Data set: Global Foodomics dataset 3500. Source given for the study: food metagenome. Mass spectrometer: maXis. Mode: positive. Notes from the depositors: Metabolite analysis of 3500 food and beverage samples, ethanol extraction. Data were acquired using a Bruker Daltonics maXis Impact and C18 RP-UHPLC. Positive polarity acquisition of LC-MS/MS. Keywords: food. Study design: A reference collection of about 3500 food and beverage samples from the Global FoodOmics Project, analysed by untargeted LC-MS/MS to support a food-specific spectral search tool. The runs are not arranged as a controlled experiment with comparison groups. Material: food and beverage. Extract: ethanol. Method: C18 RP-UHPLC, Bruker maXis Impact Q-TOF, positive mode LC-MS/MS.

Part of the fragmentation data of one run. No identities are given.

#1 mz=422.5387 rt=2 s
131.003 942
149.011 999
167.020 736
221.034 842
277.059 623

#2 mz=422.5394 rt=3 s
130.983 161
131.002 484
149.012 999
167.022 656
185.010 223
203.025 204
221.034 255
239.045 149
277.057 172

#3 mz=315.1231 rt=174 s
86.098 65
105.033 143
127.095 62
131.002 157
149.011 286
149.059 999
150.065 90
164.984 100
167.022 143
185.102 64
209.092 62
227.103 55
239.045 87
240.144 55
268.141 121
269.124 290
286.145 148

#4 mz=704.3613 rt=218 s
70.067 67
166.086 75
171.147 188
199.107 212
199.144 334
212.103 167
213.094 62
227.102 554
277.119 207
282.109 67
295.101 71
313.186 230
324.119 147
341.145 200
384.160 62
392.182 999
393.184 232
410.240 54
451.187 62
471.184 60
472.175 74
489.206 62
506.226 304
507.234 94
687.336 75
704.367 248

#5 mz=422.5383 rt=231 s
131.001 608
149.012 999
167.018 211
190.121 271
221.034 333
239.042 182
420.193 316

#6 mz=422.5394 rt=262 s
120.082 172
131.001 575
149.013 999
167.023 313
264.090 135
333.064 322
413.967 153

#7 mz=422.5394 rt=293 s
100.990 135
131.001 519
149.013 999
167.024 395
202.107 198
203.023 135
221.035 231

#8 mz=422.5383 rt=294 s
131.001 565
149.011 999
167.023 450
203.020 160
221.036 238

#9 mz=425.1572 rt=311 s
131.001 664
149.011 999
167.023 722
202.108 208
267.954 199
393.970 182
425.156 639

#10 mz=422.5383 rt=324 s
131.002 722
149.013 999
167.024 338
413.973 194

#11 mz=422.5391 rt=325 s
112.991 178
116.987 209
131.000 593
149.011 999
167.022 500
221.033 133
297.987 140
393.971 164

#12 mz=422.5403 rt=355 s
131.002 834
149.011 999
167.025 738
413.986 178

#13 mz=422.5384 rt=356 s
131.001 795
149.011 999
167.022 372
393.977 151

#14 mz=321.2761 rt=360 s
127.072 29
139.071 26
149.012 30
209.151 999
210.153 102
321.277 167

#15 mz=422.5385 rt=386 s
131.001 619
149.013 999
167.021 480
338.488 179

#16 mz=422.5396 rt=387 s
131.000 581
149.011 999
167.019 246
297.492 264
327.500 232
376.516 289

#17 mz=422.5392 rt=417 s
131.002 797
149.012 999
167.022 463

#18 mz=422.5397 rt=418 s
131.002 999
149.011 778
167.023 499
317.494 181
376.515 163

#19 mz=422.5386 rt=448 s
131.001 919
149.013 999
167.022 529

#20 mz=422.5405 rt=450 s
131.001 854
149.010 999
167.025 292
420.191 403

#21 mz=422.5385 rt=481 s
131.001 999
149.011 597
167.022 502
286.488 190
297.490 212
317.492 319

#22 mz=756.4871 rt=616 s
190.902 44
200.123 49
475.295 49
733.987 54
756.491 999

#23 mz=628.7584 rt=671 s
190.905 73
207.022 50
389.251 67
621.416 49
628.758 999

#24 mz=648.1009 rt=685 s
337.106 101
338.104 41
380.246 42
438.287 48
452.288 52
563.371 37
632.431 42
648.101 999

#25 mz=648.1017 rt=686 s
175.002 44
176.065 51
184.976 60
203.049 56
337.104 191
409.269 64
447.291 75
467.311 77
481.300 56
481.801 51
496.834 48
533.321 58
621.423 56
632.428 78
648.102 999

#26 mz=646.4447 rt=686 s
132.988 554
205.067 420
337.105 999
389.252 544
447.296 450
468.303 376
475.300 381

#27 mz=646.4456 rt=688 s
337.104 999
351.223 397
447.292 443
505.323 486
632.077 383

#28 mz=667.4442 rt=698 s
311.293 64
394.242 37
423.257 39
510.325 54
510.847 47
649.414 41
651.436 67
667.449 999

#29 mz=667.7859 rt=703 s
157.107 39
207.025 42
311.296 49
447.295 39
458.308 38
475.288 49
481.807 40
505.325 45
533.336 44
539.343 39
621.427 38
652.112 46
667.785 999

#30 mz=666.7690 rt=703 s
132.987 110
135.002 109
207.024 222
231.079 126
283.257 122
447.279 159
467.315 110
533.332 122
621.412 150
651.436 116
666.768 999

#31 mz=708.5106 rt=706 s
158.963 43
190.901 54
203.050 170
207.025 54
337.098 43
439.204 71
495.265 607
496.271 147
497.269 43
551.328 831
552.333 249
554.348 43
607.389 999
608.390 319
609.406 100
663.455 800
664.453 442
665.466 76
705.519 42
705.796 35
706.138 43

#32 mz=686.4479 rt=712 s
184.983 36
417.246 47
423.266 52
452.287 85
539.346 55
591.376 47
670.781 56
671.113 37
683.434 118
686.448 999

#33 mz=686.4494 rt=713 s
132.988 36
184.980 33
207.022 55
417.245 34
423.271 34
475.289 50
481.308 47
533.336 45
649.419 39
650.414 32
670.789 47
671.110 32
683.434 31
686.448 999

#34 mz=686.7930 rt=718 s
135.004 81
207.023 66
417.237 69
467.814 67
481.297 65
686.791 999

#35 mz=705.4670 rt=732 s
203.053 114
207.020 97
337.102 78
481.303 93
705.464 999

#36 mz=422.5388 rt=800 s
112.990 190
131.003 781
149.012 999
167.022 739
242.913 112
245.907 108
252.912 149
292.921 137

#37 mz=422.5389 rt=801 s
112.990 100
116.987 94
131.001 810
149.011 999
167.023 415
180.993 107
185.033 111
247.927 99
291.936 103
393.973 150
413.980 93
415.970 141

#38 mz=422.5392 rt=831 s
98.977 243
131.000 864
149.012 999
167.023 521

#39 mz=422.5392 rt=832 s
112.988 159
116.988 120
130.999 291
149.012 999
167.022 335
393.971 143
